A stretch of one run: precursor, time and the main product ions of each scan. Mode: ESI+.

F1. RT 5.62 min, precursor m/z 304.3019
91.0527 = 164 | 144.0872 = 96 | 161.1318 = 96 | 212.2370 = 145 | 226.1306 = 105 | 236.1366 = 103 | 240.1786 = 84 | 254.1642 = 84 | 263.2005 = 131 | 280.1022 = 86 | 281.1324 = 147 | 295.1589 = 91 | 302.2179 = 163 | 304.2985 = 1000

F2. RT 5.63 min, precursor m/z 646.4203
109.1017 = 92 | 167.0850 = 95 | 233.0242 = 102 | 235.2033 = 145 | 244.1557 = 420 | 246.1592 = 107 | 478.3538 = 136 | 496.3632 = 377 | 511.0500 = 97 | 514.3723 = 1000 | 515.3759 = 427 | 517.2779 = 99 | 561.3353 = 95 | 644.4062 = 95

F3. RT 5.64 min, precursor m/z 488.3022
260.1259 = 48 | 322.1715 = 38 | 338.1617 = 36 | 343.1877 = 35 | 365.1470 = 34 | 389.2763 = 43 | 391.2487 = 54 | 393.2431 = 39 | 407.1757 = 68 | 417.3147 = 41 | 444.1643 = 58 | 485.3362 = 117 | 486.3396 = 47 | 488.2969 = 1000

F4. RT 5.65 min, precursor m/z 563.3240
182.1019 = 103 | 204.0640 = 105 | 204.1696 = 169 | 251.1587 = 125 | 252.1176 = 234 | 364.2142 = 105 | 408.2915 = 107 | 410.2047 = 118 | 411.2142 = 123 | 516.2508 = 123 | 528.3544 = 102 | 542.1311 = 107 | 561.3476 = 185 | 563.3182 = 1000

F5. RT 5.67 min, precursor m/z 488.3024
338.1711 = 42 | 383.6641 = 29 | 388.2741 = 34 | 391.2490 = 51 | 392.2476 = 39 | 407.1792 = 38 | 417.3077 = 44 | 425.2203 = 32 | 443.1620 = 39 | 485.3350 = 110 | 485.6948 = 29 | 486.3413 = 43 | 486.3821 = 53 | 488.2979 = 1000

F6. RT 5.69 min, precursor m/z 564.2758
208.0356 = 59 | 252.1201 = 381 | 253.1276 = 49 | 293.1688 = 51 | 339.6940 = 55 | 410.2022 = 172 | 410.2334 = 62 | 412.1947 = 59 | 437.1681 = 130 | 529.4760 = 51 | 556.7143 = 51 | 561.3519 = 59 | 562.3629 = 146 | 564.2725 = 1000

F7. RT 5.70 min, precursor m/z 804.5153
149.1261 = 114 | 229.1034 = 112 | 279.1537 = 100 | 289.2574 = 102 | 316.1732 = 395 | 317.1818 = 102 | 604.4253 = 128 | 622.4283 = 135 | 623.4291 = 117 | 640.4536 = 121 | 642.4525 = 105 | 658.4540 = 1000 | 659.4514 = 160 | 660.4421 = 110

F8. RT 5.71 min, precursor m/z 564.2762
194.0987 = 39 | 238.1020 = 74 | 252.1195 = 420 | 253.1232 = 62 | 322.1071 = 47 | 323.1165 = 51 | 410.2104 = 78 | 411.2078 = 42 | 437.1652 = 114 | 438.1750 = 95 | 439.1660 = 39 | 561.3570 = 113 | 562.3619 = 45 | 564.2707 = 1000

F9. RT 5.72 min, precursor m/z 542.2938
140.0512 = 133 | 186.0944 = 159 | 239.1587 = 130 | 267.1507 = 190 | 285.1629 = 148 | 295.1471 = 626 | 296.1471 = 148 | 313.1602 = 156 | 396.1466 = 132 | 457.2869 = 255 | 468.2501 = 174 | 510.0062 = 156 | 514.2974 = 221 | 542.2874 = 1000

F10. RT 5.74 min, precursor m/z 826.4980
316.1729 = 60 | 394.1983 = 79 | 488.2966 = 54 | 565.2778 = 44 | 580.3856 = 117 | 626.4049 = 53 | 680.4329 = 193 | 680.4998 = 64 | 681.4286 = 115 | 682.4380 = 51 | 726.4401 = 70 | 727.4445 = 53 | 728.4411 = 54 | 826.4917 = 1000

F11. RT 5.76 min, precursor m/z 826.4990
145.1069 = 45 | 149.0363 = 43 | 252.1281 = 41 | 394.1887 = 43 | 455.2938 = 49 | 488.3051 = 46 | 580.3885 = 93 | 581.3832 = 51 | 582.3807 = 44 | 680.4337 = 206 | 681.4386 = 225 | 726.4438 = 109 | 727.4456 = 57 | 826.4917 = 1000

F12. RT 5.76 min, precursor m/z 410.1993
54.0267 = 65 | 127.0536 = 61 | 162.0579 = 59 | 197.1107 = 65 | 205.1710 = 111 | 335.6819 = 72 | 361.2319 = 75 | 361.9503 = 63 | 369.1040 = 67 | 379.0817 = 62 | 389.6853 = 73 | 393.2047 = 84 | 395.2201 = 76 | 410.1954 = 1000

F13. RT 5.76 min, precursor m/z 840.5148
180.0706 = 126 | 244.1368 = 118 | 257.1971 = 141 | 408.1966 = 147 | 437.1595 = 159 | 594.3935 = 174 | 595.4075 = 186 | 642.3476 = 426 | 643.3607 = 118 | 694.4469 = 756 | 695.4539 = 568 | 696.4645 = 182 | 740.4515 = 285 | 840.5088 = 1000

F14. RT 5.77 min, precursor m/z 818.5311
289.2495 = 95 | 330.1898 = 393 | 331.1943 = 216 | 358.3120 = 163 | 359.3084 = 95 | 489.3028 = 102 | 618.4335 = 170 | 636.4420 = 210 | 637.4498 = 121 | 654.4603 = 133 | 672.4683 = 1000 | 672.5715 = 100 | 673.4717 = 287 | 674.4759 = 130

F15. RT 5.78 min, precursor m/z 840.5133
309.2191 = 62 | 408.1942 = 130 | 578.3444 = 66 | 594.3889 = 117 | 595.3912 = 72 | 596.3969 = 63 | 642.3601 = 74 | 694.4516 = 796 | 695.4507 = 238 | 696.4556 = 67 | 712.7656 = 62 | 740.4428 = 114 | 814.2240 = 68 | 840.5098 = 1000

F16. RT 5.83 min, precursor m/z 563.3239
168.0900 = 62 | 182.1115 = 62 | 200.1302 = 115 | 205.1720 = 70 | 244.1323 = 143 | 252.1194 = 160 | 254.0860 = 78 | 345.2077 = 65 | 357.7106 = 66 | 367.1832 = 69 | 501.9128 = 73 | 560.3264 = 126 | 561.3457 = 149 | 563.3195 = 1000

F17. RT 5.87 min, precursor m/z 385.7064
105.0744 = 89 | 213.1187 = 103 | 238.1104 = 90 | 281.1026 = 92 | 328.6660 = 102 | 329.6740 = 93 | 335.6693 = 136 | 348.2206 = 93 | 349.1822 = 201 | 364.1309 = 95 | 370.7041 = 92 | 377.2008 = 110 | 377.7074 = 95 | 385.7011 = 1000

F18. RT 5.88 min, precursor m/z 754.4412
508.3248 = 54 | 509.3287 = 48 | 536.1653 = 31 | 540.3124 = 76 | 609.7856 = 30 | 622.3949 = 67 | 623.3862 = 33 | 638.3077 = 31 | 640.3638 = 186 | 641.3662 = 148 | 642.3643 = 102 | 654.3867 = 54 | 752.4076 = 37 | 754.4350 = 1000

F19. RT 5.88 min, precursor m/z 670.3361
238.1063 = 53 | 261.0450 = 37 | 266.1156 = 63 | 330.1910 = 39 | 338.1596 = 184 | 355.1638 = 104 | 356.1802 = 55 | 491.3699 = 42 | 555.2678 = 49 | 570.2817 = 47 | 571.2886 = 56 | 638.3024 = 48 | 655.4729 = 43 | 670.3303 = 1000

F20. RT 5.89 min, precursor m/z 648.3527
128.0696 = 104 | 216.1278 = 98 | 230.0806 = 143 | 244.1332 = 1000 | 245.1415 = 259 | 316.1775 = 100 | 341.2402 = 109 | 405.2199 = 361 | 491.2905 = 98 | 492.0937 = 97 | 545.2547 = 100 | 560.3317 = 106 | 582.3118 = 116 | 648.3459 = 240

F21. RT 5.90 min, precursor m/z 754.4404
241.1667 = 67 | 408.2709 = 70 | 508.3232 = 103 | 522.3336 = 71 | 540.3037 = 110 | 622.3841 = 69 | 623.3989 = 54 | 640.3678 = 293 | 640.4467 = 51 | 641.3718 = 122 | 642.3652 = 76 | 654.3787 = 201 | 655.3812 = 52 | 754.4301 = 1000

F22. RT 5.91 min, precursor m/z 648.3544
134.0943 = 85 | 170.1164 = 76 | 198.1115 = 64 | 234.1619 = 59 | 244.1325 = 1000 | 244.2363 = 65 | 245.1349 = 229 | 246.1342 = 83 | 405.2224 = 565 | 406.2254 = 115 | 442.1942 = 61 | 514.3666 = 70 | 636.3127 = 59 | 648.3478 = 100

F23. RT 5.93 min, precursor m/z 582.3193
107.0482 = 42 | 196.1326 = 43 | 218.1116 = 52 | 249.1190 = 55 | 261.1591 = 41 | 263.1360 = 59 | 265.2504 = 67 | 339.2847 = 62 | 349.1723 = 305 | 369.1763 = 106 | 387.1857 = 43 | 469.2327 = 99 | 578.7554 = 42 | 582.3132 = 1000

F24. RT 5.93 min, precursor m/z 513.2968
179.1023 = 74 | 182.0362 = 62 | 202.0309 = 70 | 203.0903 = 81 | 254.1131 = 148 | 261.0898 = 63 | 288.2111 = 79 | 346.7179 = 71 | 355.1928 = 78 | 385.6895 = 75 | 455.2806 = 69 | 459.8915 = 70 | 471.3020 = 63 | 513.2912 = 1000

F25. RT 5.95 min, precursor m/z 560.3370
186.1504 = 72 | 187.1493 = 61 | 196.1315 = 60 | 197.1383 = 33 | 214.1438 = 148 | 218.0790 = 47 | 331.2198 = 43 | 333.2198 = 30 | 362.1986 = 41 | 433.2687 = 78 | 434.2613 = 46 | 532.3445 = 57 | 558.2896 = 53 | 560.3317 = 1000

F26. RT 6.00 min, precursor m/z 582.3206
196.1315 = 50 | 249.1214 = 62 | 250.1036 = 24 | 349.1728 = 236 | 350.1774 = 40 | 369.1763 = 112 | 370.1803 = 21 | 387.1888 = 49 | 388.1900 = 18 | 462.2521 = 17 | 469.2301 = 37 | 470.2381 = 29 | 554.3278 = 21 | 582.3155 = 1000

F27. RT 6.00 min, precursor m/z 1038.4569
239.2420 = 10 | 286.1539 = 11 | 317.1119 = 10 | 384.8856 = 10 | 470.2357 = 11 | 513.3004 = 10 | 549.4596 = 11 | 582.3145 = 1000 | 583.3152 = 362 | 584.3188 = 106 | 585.3130 = 20 | 586.3074 = 12

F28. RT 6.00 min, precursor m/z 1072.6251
193.0799 = 41 | 322.1289 = 39 | 391.4103 = 41 | 513.2928 = 1000 | 514.2950 = 401 | 515.2974 = 64 | 517.3236 = 39 | 581.6419 = 45 | 582.3137 = 221 | 583.3131 = 92 | 584.3628 = 42 | 608.2902 = 42 | 693.3244 = 45 | 1069.6278 = 42

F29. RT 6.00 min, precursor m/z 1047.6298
319.2384 = 57 | 377.2705 = 63 | 487.3591 = 71 | 488.2979 = 666 | 489.3058 = 298 | 576.7514 = 70 | 582.3141 = 1000 | 583.3199 = 379 | 584.3151 = 69 | 598.2836 = 55 | 620.9537 = 55 | 641.1370 = 64 | 1033.5439 = 68 | 1047.6198 = 56

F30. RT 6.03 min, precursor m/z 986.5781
128.0156 = 63 | 156.0938 = 63 | 282.1481 = 59 | 322.1646 = 66 | 361.2238 = 79 | 484.2181 = 63 | 516.3191 = 61 | 582.3135 = 1000 | 583.3165 = 503 | 584.3165 = 196 | 592.8555 = 68 | 612.3441 = 58 | 635.6907 = 67 | 754.4695 = 74

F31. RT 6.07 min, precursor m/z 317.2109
115.0570 = 733 | 161.1092 = 651 | 162.0479 = 849 | 185.1322 = 721 | 196.1324 = 686 | 197.0465 = 698 | 211.0984 = 884 | 219.0903 = 1000 | 220.1019 = 767 | 223.0795 = 709 | 268.1121 = 756 | 276.2022 = 628 | 278.1506 = 616 | 284.2247 = 698

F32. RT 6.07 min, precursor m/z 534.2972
204.0623 = 616 | 244.0466 = 98 | 244.1315 = 171 | 280.1791 = 83 | 288.1093 = 128 | 289.1060 = 99 | 380.6841 = 86 | 396.1624 = 263 | 410.1037 = 80 | 410.1682 = 106 | 411.1746 = 333 | 436.8163 = 80 | 511.8066 = 88 | 534.2931 = 1000

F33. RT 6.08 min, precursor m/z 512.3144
203.0140 = 120 | 203.0452 = 156 | 207.1124 = 115 | 225.1232 = 1000 | 226.1319 = 165 | 259.0882 = 115 | 264.1588 = 211 | 272.1290 = 150 | 317.1190 = 120 | 381.2007 = 122 | 401.2246 = 115 | 509.7545 = 113 | 510.2763 = 115 | 512.3077 = 398

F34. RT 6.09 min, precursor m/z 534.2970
148.0387 = 58 | 191.0569 = 65 | 204.0642 = 382 | 204.1187 = 42 | 205.0644 = 72 | 219.0882 = 79 | 245.0909 = 102 | 288.1076 = 177 | 389.1378 = 43 | 395.2155 = 47 | 396.1500 = 81 | 411.1749 = 215 | 481.8912 = 48 | 534.2929 = 1000

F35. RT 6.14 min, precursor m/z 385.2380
114.0387 = 50 | 186.1028 = 52 | 210.0528 = 51 | 224.1358 = 47 | 271.0956 = 47 | 312.6902 = 78 | 313.2109 = 52 | 320.1670 = 78 | 326.2272 = 50 | 331.3456 = 47 | 338.2027 = 52 | 363.6904 = 47 | 376.1740 = 53 | 385.2356 = 1000

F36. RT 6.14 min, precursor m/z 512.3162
104.1075 = 59 | 123.0671 = 52 | 123.1125 = 52 | 128.0733 = 69 | 155.0883 = 52 | 184.0639 = 51 | 225.1230 = 1000 | 226.1258 = 178 | 231.1716 = 54 | 254.1071 = 55 | 336.1743 = 67 | 367.2403 = 51 | 440.3004 = 48 | 469.2174 = 61

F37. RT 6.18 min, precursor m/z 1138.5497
158.0243 = 35 | 161.0611 = 30 | 189.0166 = 31 | 215.1106 = 33 | 430.1716 = 34 | 576.3672 = 30 | 582.3148 = 1000 | 582.4498 = 36 | 583.3208 = 213 | 583.4415 = 40 | 584.3173 = 65 | 604.1900 = 32 | 717.0859 = 31 | 1138.5420 = 361

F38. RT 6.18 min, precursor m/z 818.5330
233.2271 = 47 | 330.1921 = 513 | 331.1939 = 56 | 376.3201 = 52 | 618.4373 = 157 | 619.4390 = 49 | 636.4448 = 177 | 637.4500 = 60 | 654.4554 = 103 | 655.4597 = 51 | 672.4690 = 1000 | 673.4709 = 374 | 674.4733 = 107 | 818.5233 = 70

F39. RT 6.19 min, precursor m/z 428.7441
129.0535 = 156 | 210.0429 = 287 | 228.0553 = 222 | 346.7050 = 370 | 347.2046 = 110 | 355.7119 = 753 | 356.2112 = 332 | 356.7138 = 127 | 367.2206 = 242 | 378.7136 = 103 | 422.2578 = 109 | 427.1858 = 108 | 427.2428 = 188 | 428.7404 = 1000

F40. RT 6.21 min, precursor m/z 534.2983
149.0449 = 22 | 162.0520 = 25 | 191.0558 = 37 | 204.0632 = 551 | 205.0644 = 77 | 206.0665 = 29 | 219.0863 = 27 | 245.0886 = 113 | 274.0928 = 25 | 288.1078 = 89 | 396.1526 = 123 | 411.1770 = 172 | 412.1785 = 65 | 534.2943 = 1000

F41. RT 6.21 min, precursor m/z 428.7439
129.0531 = 117 | 210.0437 = 134 | 228.0550 = 111 | 246.0625 = 55 | 325.2042 = 64 | 343.2164 = 56 | 346.7065 = 393 | 347.2065 = 129 | 355.7117 = 507 | 356.2107 = 177 | 356.7147 = 107 | 367.2229 = 213 | 376.7124 = 55 | 428.7389 = 1000

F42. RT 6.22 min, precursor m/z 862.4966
330.1297 = 68 | 464.2916 = 88 | 534.2963 = 75 | 616.3771 = 72 | 648.3658 = 502 | 649.3726 = 159 | 696.4290 = 84 | 762.4365 = 631 | 763.4379 = 304 | 842.4864 = 108 | 843.4824 = 81 | 856.4668 = 102 | 858.4931 = 64 | 862.4908 = 1000

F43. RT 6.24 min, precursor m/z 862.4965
310.1246 = 79 | 330.1320 = 128 | 496.2874 = 65 | 534.2946 = 105 | 642.3521 = 66 | 643.3500 = 62 | 648.3704 = 321 | 649.3729 = 140 | 762.4373 = 656 | 763.4369 = 153 | 764.4440 = 148 | 842.4796 = 183 | 844.5104 = 65 | 862.4911 = 1000

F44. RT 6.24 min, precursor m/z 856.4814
411.1784 = 109 | 471.2641 = 126 | 496.2930 = 334 | 534.2947 = 471 | 535.2991 = 262 | 642.3528 = 1000 | 643.3534 = 578 | 648.3684 = 127 | 696.4294 = 121 | 708.4651 = 172 | 756.4173 = 116 | 762.4421 = 272 | 854.5241 = 218 | 856.4763 = 824

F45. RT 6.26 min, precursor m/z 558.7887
237.1445 = 122 | 244.1342 = 253 | 247.1345 = 118 | 263.1489 = 137 | 314.1625 = 151 | 314.6634 = 299 | 334.6725 = 139 | 397.1726 = 168 | 398.1724 = 114 | 426.1676 = 118 | 462.2577 = 197 | 556.2990 = 118 | 556.3710 = 1000 | 558.7853 = 781

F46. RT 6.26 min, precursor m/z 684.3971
225.1227 = 1000 | 226.1252 = 97 | 305.1445 = 104 | 353.7128 = 121 | 438.1980 = 128 | 469.2950 = 144 | 471.1984 = 110 | 496.2954 = 99 | 512.3147 = 620 | 513.3149 = 113 | 514.3108 = 112 | 578.2720 = 120 | 642.3467 = 403 | 643.3496 = 201

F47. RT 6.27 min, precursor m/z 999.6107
244.1399 = 22 | 411.1757 = 167 | 412.1807 = 47 | 487.3141 = 34 | 488.2971 = 367 | 489.3004 = 126 | 534.2940 = 1000 | 535.2950 = 309 | 535.5614 = 23 | 536.2961 = 79 | 537.2915 = 22 | 561.0902 = 21 | 646.3580 = 20 | 763.4376 = 22

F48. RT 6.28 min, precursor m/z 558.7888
214.1420 = 165 | 231.1014 = 171 | 237.1427 = 169 | 244.1319 = 579 | 314.1621 = 561 | 314.6662 = 218 | 315.1610 = 398 | 397.1693 = 272 | 426.1611 = 237 | 462.2524 = 506 | 502.2383 = 247 | 556.3074 = 363 | 556.3711 = 833 | 558.7838 = 1000

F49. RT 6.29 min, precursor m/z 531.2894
204.0626 = 440 | 205.0665 = 34 | 207.1123 = 27 | 245.0893 = 112 | 274.0923 = 44 | 288.1090 = 223 | 289.1125 = 22 | 320.0978 = 59 | 396.1529 = 156 | 397.1548 = 41 | 408.1672 = 56 | 411.1769 = 1000 | 412.1792 = 111 | 531.2818 = 57

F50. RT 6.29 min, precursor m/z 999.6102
411.1731 = 84 | 412.1760 = 39 | 412.2081 = 27 | 488.2963 = 243 | 489.3037 = 43 | 490.2998 = 34 | 534.1486 = 23 | 534.2931 = 1000 | 534.3812 = 29 | 535.2940 = 361 | 536.2989 = 65 | 596.3301 = 65 | 597.3370 = 35 | 670.3539 = 26

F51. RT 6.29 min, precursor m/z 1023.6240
128.0720 = 78 | 163.1111 = 81 | 225.1238 = 1000 | 226.1279 = 175 | 316.1307 = 88 | 407.2387 = 80 | 512.3093 = 614 | 513.3080 = 182 | 531.2913 = 92 | 534.2911 = 664 | 535.2935 = 445 | 596.3271 = 125 | 953.5228 = 84 | 1021.5770 = 108

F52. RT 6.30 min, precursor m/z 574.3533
132.1010 = 51 | 168.1396 = 87 | 186.1476 = 183 | 187.1530 = 41 | 196.1331 = 279 | 214.1440 = 330 | 215.1478 = 60 | 234.1512 = 36 | 331.2220 = 41 | 347.2338 = 36 | 362.1960 = 54 | 447.2868 = 102 | 546.3527 = 37 | 574.3491 = 1000

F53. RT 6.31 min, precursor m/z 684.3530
206.1140 = 156 | 225.1219 = 187 | 252.1358 = 131 | 253.1264 = 129 | 266.1214 = 152 | 279.1540 = 121 | 348.2022 = 112 | 352.0508 = 131 | 352.1693 = 221 | 428.7418 = 112 | 574.3474 = 110 | 576.3453 = 152 | 596.3331 = 214 | 684.3445 = 1000

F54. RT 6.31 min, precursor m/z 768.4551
225.1183 = 22 | 377.2049 = 19 | 408.2762 = 31 | 511.2722 = 24 | 522.3371 = 70 | 523.3398 = 31 | 540.3132 = 90 | 541.3146 = 21 | 597.3564 = 30 | 636.4081 = 75 | 654.3817 = 387 | 655.3829 = 148 | 656.3860 = 55 | 768.4498 = 1000

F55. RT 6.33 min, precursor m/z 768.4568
408.2736 = 32 | 522.3394 = 48 | 523.3420 = 35 | 540.3127 = 86 | 541.3232 = 17 | 596.3293 = 15 | 614.4243 = 13 | 636.4054 = 90 | 637.4084 = 23 | 638.4116 = 16 | 654.3826 = 410 | 655.3854 = 124 | 656.3855 = 34 | 768.4500 = 1000

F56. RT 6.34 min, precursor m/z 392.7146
149.0225 = 50 | 214.0374 = 69 | 226.0373 = 39 | 232.0522 = 54 | 253.1541 = 58 | 274.0611 = 37 | 327.1851 = 49 | 335.6754 = 222 | 336.1789 = 174 | 346.1682 = 39 | 350.2713 = 40 | 369.2160 = 42 | 390.2066 = 41 | 392.7118 = 1000

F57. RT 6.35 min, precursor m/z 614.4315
141.0928 = 83 | 154.0927 = 84 | 157.1050 = 82 | 165.0742 = 91 | 307.2795 = 97 | 422.9634 = 129 | 464.3361 = 104 | 487.0876 = 101 | 522.8428 = 89 | 569.2761 = 91 | 596.4157 = 167 | 597.4128 = 149 | 612.3027 = 1000 | 612.3756 = 141

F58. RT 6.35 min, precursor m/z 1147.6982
196.1320 = 88 | 214.1434 = 222 | 215.1460 = 22 | 331.2221 = 58 | 362.1965 = 72 | 447.2839 = 72 | 448.2850 = 28 | 546.3524 = 61 | 547.3526 = 25 | 574.3490 = 1000 | 575.3514 = 382 | 576.3547 = 69 | 596.3296 = 24 | 1147.6860 = 36

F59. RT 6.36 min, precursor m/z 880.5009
196.1334 = 47 | 511.2907 = 30 | 537.7766 = 30 | 593.3196 = 1000 | 593.8230 = 685 | 594.3245 = 271 | 594.8236 = 92 | 595.3290 = 44 | 595.4403 = 28 | 595.8279 = 69 | 596.3282 = 284 | 597.3320 = 90 | 598.3314 = 36 | 880.4940 = 347

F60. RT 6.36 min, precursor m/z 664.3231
244.1323 = 578 | 245.1346 = 81 | 363.1902 = 156 | 364.1910 = 57 | 419.2381 = 207 | 420.2485 = 56 | 483.2490 = 80 | 596.3308 = 1000 | 597.3314 = 410 | 598.3387 = 127 | 618.3116 = 127 | 619.3122 = 44 | 662.3645 = 41 | 664.3251 = 74

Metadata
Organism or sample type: Cyanobacteria
Acquired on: maXis
Preparation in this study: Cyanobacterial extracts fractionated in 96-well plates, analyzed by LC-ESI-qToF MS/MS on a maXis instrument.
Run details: method: LC-ESI-qToF MS/MS, maXis
Project: Cyanobacteria
